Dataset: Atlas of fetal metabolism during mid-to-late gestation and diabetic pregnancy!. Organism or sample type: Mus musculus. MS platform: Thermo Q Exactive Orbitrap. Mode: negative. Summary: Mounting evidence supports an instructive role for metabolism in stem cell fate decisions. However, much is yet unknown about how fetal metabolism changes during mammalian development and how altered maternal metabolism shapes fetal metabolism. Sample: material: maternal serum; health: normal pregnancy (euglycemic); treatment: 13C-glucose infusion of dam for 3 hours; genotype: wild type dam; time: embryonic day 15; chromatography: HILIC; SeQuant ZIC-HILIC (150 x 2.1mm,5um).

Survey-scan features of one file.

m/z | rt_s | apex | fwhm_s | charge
195.0415 | 164 | 2.4e4 | 25 | -
113.0340 | 167 | 3.7e5 | 25 | -
283.0812 | 167 | 3.5e5 | 53 | -
124.9898 | 167 | 3.2e5 | 32 | -
142.0493 | 167 | 2.2e5 | 53 | 1
229.1181 | 167 | 1.0e5 | 56 | -
285.0879 | 167 | 8.4e4 | 50 | -
127.0384 | 167 | 8.2e4 | 71 | -
277.1180 | 167 | 3.3e4 | 47 | -
276.1440 | 167 | 3.1e4 | 32 | -
165.9959 | 167 | 2.5e4 | 41 | -
168.0288 | 167 | 2.4e4 | 32 | -
248.1129 | 167 | 2.3e4 | 60 | -
74.0232 | 167 | 2.0e4 | 28 | -
152.9847 | 167 | 1.9e4 | 12 | -
85.0279 | 170 | 3.7e5 | 44 | -
177.0212 | 170 | 1.6e5 | 38 | -
188.0009 | 170 | 1.5e5 | 25 | -
286.0912 | 170 | 1.1e5 | 44 | -
137.0340 | 170 | 5.9e4 | 79 | -
172.9631 | 170 | 5.0e4 | 19 | -
211.0361 | 170 | 4.1e4 | 44 | -
232.1178 | 170 | 4.0e4 | 44 | -
93.0161 | 170 | 3.3e4 | 94 | -
114.0181 | 170 | 3.0e4 | 76 | -
413.1371 | 170 | 3.0e4 | 25 | -
97.0643 | 170 | 2.9e4 | 16 | -
193.0604 | 170 | 2.4e4 | 38 | -
275.0488 | 170 | 2.3e4 | 16 | -
199.0597 | 173 | 2.2e5 | 22 | -
155.0697 | 173 | 1.7e5 | 22 | -
284.0843 | 173 | 1.4e5 | 47 | -
119.0697 | 173 | 1.1e5 | 35 | -
154.0619 | 173 | 1.1e5 | 19 | -
206.0452 | 173 | 9.3e4 | 131 | -
122.9659 | 173 | 6.6e4 | 125 | -
169.0161 | 173 | 6.4e4 | 35 | -
152.0448 | 173 | 4.4e4 | 44 | -
224.0316 | 173 | 4.0e4 | 25 | -
188.9379 | 173 | 3.2e4 | 73 | -
288.0980 | 173 | 3.0e4 | 44 | -
192.0319 | 173 | 2.8e4 | 44 | -
140.9765 | 173 | 2.2e4 | 26 | -
289.1013 | 176 | 1.2e5 | 47 | -
401.0643 | 176 | 7.6e4 | 19 | -
255.0876 | 176 | 6.3e4 | 47 | -
151.0149 | 176 | 4.8e4 | 44 | -
184.8936 | 176 | 4.4e4 | 38 | -
153.0307 | 176 | 3.3e4 | 44 | -
377.1407 | 176 | 2.7e4 | 79 | -
166.0291 | 176 | 2.7e4 | 79 | -
184.9680 | 176 | 2.0e4 | 16 | -
249.0482 | 176 | 2.0e4 | 16 | -
227.0660 | 180 | 1.7e5 | 29 | 1
184.9664 | 180 | 6.9e4 | 88 | -
287.0947 | 180 | 4.0e4 | 50 | -
204.0535 | 180 | 3.8e4 | 19 | -
243.1337 | 180 | 3.6e4 | 85 | -
182.9795 | 180 | 3.4e4 | 38 | -
222.0428 | 180 | 2.2e4 | 35 | -
158.0444 | 180 | 2.0e4 | 44 | -
217.0024 | 183 | 5.1e5 | 44 | 1
183.0295 | 183 | 1.3e5 | 32 | -
252.0866 | 183 | 1.3e5 | 48 | 1
167.0445 | 183 | 6.5e4 | 44 | -
197.9618 | 183 | 3.3e4 | 22 | -
204.0734 | 183 | 3.3e4 | 28 | -
149.0452 | 183 | 3.2e4 | 35 | -
353.1955 | 183 | 3.1e4 | 50 | -
182.9486 | 183 | 2.6e4 | 35 | -
281.0879 | 183 | 2.5e4 | 23 | -
362.0651 | 183 | 2.4e4 | 13 | -
210.0872 | 183 | 1.7e4 | 28 | -
222.0758 | 186 | 4.8e5 | 51 | 1
227.9959 | 186 | 2.7e5 | 28 | 1
226.0472 | 186 | 2.2e5 | 32 | 1
415.1526 | 186 | 1.6e5 | 25 | 1
215.1023 | 186 | 1.4e5 | 54 | 1
233.0113 | 186 | 1.3e5 | 38 | -
203.0006 | 186 | 1.3e5 | 28 | -
432.1392 | 186 | 8.6e4 | 22 | -
103.0266 | 186 | 7.7e4 | 28 | -
172.0600 | 186 | 5.5e4 | 110 | -
266.0400 | 186 | 5.3e4 | 28 | -
276.9304 | 186 | 5.3e4 | 144 | -
186.0547 | 186 | 4.5e4 | 41 | -
445.0768 | 186 | 3.5e4 | 22 | -
431.1204 | 186 | 3.5e4 | 13 | -
390.9676 | 186 | 3.3e4 | 25 | -
220.9350 | 186 | 3.0e4 | 66 | -
386.0163 | 186 | 3.0e4 | 28 | -
145.0126 | 186 | 2.4e4 | 44 | -
482.0032 | 186 | 2.0e4 | 19 | -
259.0131 | 189 | 8.1e4 | 57 | -
204.0963 | 189 | 8.1e4 | 38 | -
158.0596 | 189 | 7.2e4 | 32 | -
203.9867 | 189 | 6.6e4 | 31 | -
409.1388 | 189 | 5.9e4 | 19 | -
204.0554 | 189 | 5.8e4 | 31 | -
204.0573 | 189 | 5.3e4 | 25 | -
